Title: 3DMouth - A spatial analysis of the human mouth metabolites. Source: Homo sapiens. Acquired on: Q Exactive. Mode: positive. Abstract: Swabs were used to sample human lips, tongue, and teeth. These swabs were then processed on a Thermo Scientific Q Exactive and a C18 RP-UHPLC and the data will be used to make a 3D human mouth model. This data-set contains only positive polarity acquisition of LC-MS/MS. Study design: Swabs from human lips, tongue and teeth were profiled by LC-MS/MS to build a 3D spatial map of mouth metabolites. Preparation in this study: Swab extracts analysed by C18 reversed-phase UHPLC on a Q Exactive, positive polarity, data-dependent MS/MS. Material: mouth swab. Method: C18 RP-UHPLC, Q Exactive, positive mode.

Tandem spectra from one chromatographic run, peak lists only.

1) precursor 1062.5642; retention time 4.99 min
- M (5-25%): 83.050 89.060 111.044 133.086 137.060 156.073 181.086 199.096 261.133 389.180 433.206
- S (above 25% of base peak): 155.070 173.081 217.107

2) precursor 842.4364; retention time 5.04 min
- W (below 5%): 137.060
- M (5-25%): 83.050 89.060 111.044 129.055 156.074 261.133 389.181 433.207 825.410 826.414
- S (above 25% of base peak): 155.070 173.081 217.107

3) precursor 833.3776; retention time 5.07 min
- W (below 5%): 147.065 175.075
- M (5-25%): 83.050 101.060 129.055 156.074 229.107 389.180 433.206
- S (above 25% of base peak): 111.044 155.070 173.081 217.107 833.377

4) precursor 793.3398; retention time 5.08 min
- M (5-25%): 111.044 173.081 233.128 255.134 297.134 323.114
- S (above 25% of base peak): 123.092 149.071 155.070 193.097 217.107 219.076 259.107 365.170

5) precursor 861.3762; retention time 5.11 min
- M (5-25%): 111.044 156.074 175.087 241.097 303.133 433.206
- S (above 25% of base peak): 149.071 155.070 173.081 193.097 217.107 219.076 259.107 365.170

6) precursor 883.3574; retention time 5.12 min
- W (below 5%): 111.044 149.071 173.081 217.107 219.076 433.205 543.240 561.252 709.314 717.286 735.295 736.298
- M (5-25%): 155.070
- S (above 25% of base peak): 883.357

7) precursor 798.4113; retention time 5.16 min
- W (below 5%): 83.050 129.055
- M (5-25%): 111.044 137.060 156.074 261.133 389.180 433.207 649.306 693.332 694.336
- S (above 25% of base peak): 155.070 173.081 217.107

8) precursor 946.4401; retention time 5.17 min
- M (5-25%): 83.050 111.044 156.074 261.133 281.113 389.180 433.207 435.174 649.306 929.411
- S (above 25% of base peak): 155.070 173.081 217.107 219.076

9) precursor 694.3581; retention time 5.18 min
- W (below 5%): 174.084
- M (5-25%): 83.050 111.044 129.055 156.074 218.110 261.133 433.207 649.306 650.310 694.353
- S (above 25% of base peak): 155.070 173.081 217.107

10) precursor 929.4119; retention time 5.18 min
- W (below 5%): 220.079 435.174
- M (5-25%): 83.050 111.044 156.073 261.133 281.113 389.180 433.206 649.306
- S (above 25% of base peak): 155.070 173.081 217.107 219.076

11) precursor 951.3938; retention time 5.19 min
- W (below 5%): 136.077 149.072 155.070 156.076 173.081 217.110 219.076 689.311 759.356 777.363 907.404 908.400
- S (above 25% of base peak): 951.393

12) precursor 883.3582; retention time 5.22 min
- W (below 5%): 111.044 261.133 281.113 325.139 389.180 433.207 605.282 709.312 735.295
- M (5-25%): 173.081 217.107 219.076
- S (above 25% of base peak): 155.070 883.357

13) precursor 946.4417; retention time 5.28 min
- M (5-25%): 111.044 149.071 156.074 259.107 261.133 281.113 361.117 389.181 433.206 649.307
- S (above 25% of base peak): 155.070 173.081 217.107 219.076

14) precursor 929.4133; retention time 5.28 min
- W (below 5%): 281.113
- M (5-25%): 83.050 89.060 111.044 129.055 156.074 261.133 389.180 433.207 649.306
- S (above 25% of base peak): 155.070 173.081 217.107 219.076

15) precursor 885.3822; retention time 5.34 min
- M (5-25%): 83.050 111.044 156.074 261.133 281.113 325.139 389.180 433.206 435.175 605.280
- S (above 25% of base peak): 155.070 173.081 217.107 219.076

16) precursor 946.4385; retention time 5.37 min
- M (5-25%): 111.044 156.074 220.080 261.133 281.113 325.139 389.180 433.207 435.175 649.306
- S (above 25% of base peak): 155.070 173.081 217.107 219.076

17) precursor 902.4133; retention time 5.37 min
- M (5-25%): 111.044 156.074 261.133 281.113 325.139 389.180 433.207 435.175 605.280 885.385
- S (above 25% of base peak): 155.070 173.081 217.107 219.076

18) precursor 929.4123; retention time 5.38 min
- M (5-25%): 83.050 111.044 156.074 261.133 281.113 325.139 389.180 433.207 435.174 649.306
- S (above 25% of base peak): 155.070 173.081 217.107 219.076

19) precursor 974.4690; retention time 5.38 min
- M (5-25%): 111.044 156.074 220.080 261.133 281.113 325.139 389.180 433.206 435.174 649.307
- S (above 25% of base peak): 155.070 173.081 217.107 219.076

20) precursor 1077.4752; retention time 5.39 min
- M (5-25%): 111.044 156.074 175.050 175.087 193.097 213.102 365.170 433.206
- S (above 25% of base peak): 149.071 155.070 173.081 217.107 219.076 259.107

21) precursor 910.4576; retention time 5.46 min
- W (below 5%): 127.075 129.055 866.408 910.450
- M (5-25%): 83.050 111.044 156.074 173.081 217.107 261.133 389.180 433.207 865.405
- S (above 25% of base peak): 155.070

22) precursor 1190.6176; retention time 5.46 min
- M (5-25%): 83.050 89.060 111.044 129.055 133.086 137.060 156.074 199.096 217.107 261.133 389.180 433.206
- S (above 25% of base peak): 155.070 173.081

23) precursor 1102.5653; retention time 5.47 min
- W (below 5%): 127.075 199.096
- M (5-25%): 83.050 89.060 111.044 129.055 137.060 156.074 261.133 389.180 433.207
- S (above 25% of base peak): 155.070 173.081 217.107

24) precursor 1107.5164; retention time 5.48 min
- W (below 5%): 111.046 156.076 173.083 200.240 217.110 242.288 243.291
- M (5-25%): 155.070
- S (above 25% of base peak): 1107.518

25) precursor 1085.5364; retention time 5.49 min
- W (below 5%): 127.075 137.060
- M (5-25%): 83.050 89.060 111.044 129.055 156.074 199.096 261.133 389.180 433.206
- S (above 25% of base peak): 155.070 173.081 217.107

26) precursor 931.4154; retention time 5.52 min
- W (below 5%): 83.050 89.061 111.044 156.073 173.081 174.086 217.107 219.076 261.137 433.212
- M (5-25%): 155.070
- S (above 25% of base peak): 931.414

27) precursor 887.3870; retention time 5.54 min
- W (below 5%): 155.072
- S (above 25% of base peak): 887.387

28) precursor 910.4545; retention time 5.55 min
- W (below 5%): 127.075 129.055 261.133 910.452
- M (5-25%): 83.050 111.044 156.074 173.081 217.107 389.181 433.206 865.405 866.410
- S (above 25% of base peak): 155.070

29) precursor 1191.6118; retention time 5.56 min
- M (5-25%): 83.050 111.044 123.081 149.071 156.074 173.081 217.107 271.144 327.207 389.180 433.206 865.405 866.408
- S (above 25% of base peak): 155.070

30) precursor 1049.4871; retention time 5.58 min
- M (5-25%): 83.050 129.056 149.071 156.074 193.097 219.077 229.107 389.180 433.208 1049.484
- S (above 25% of base peak): 111.044 155.070 173.081 217.107
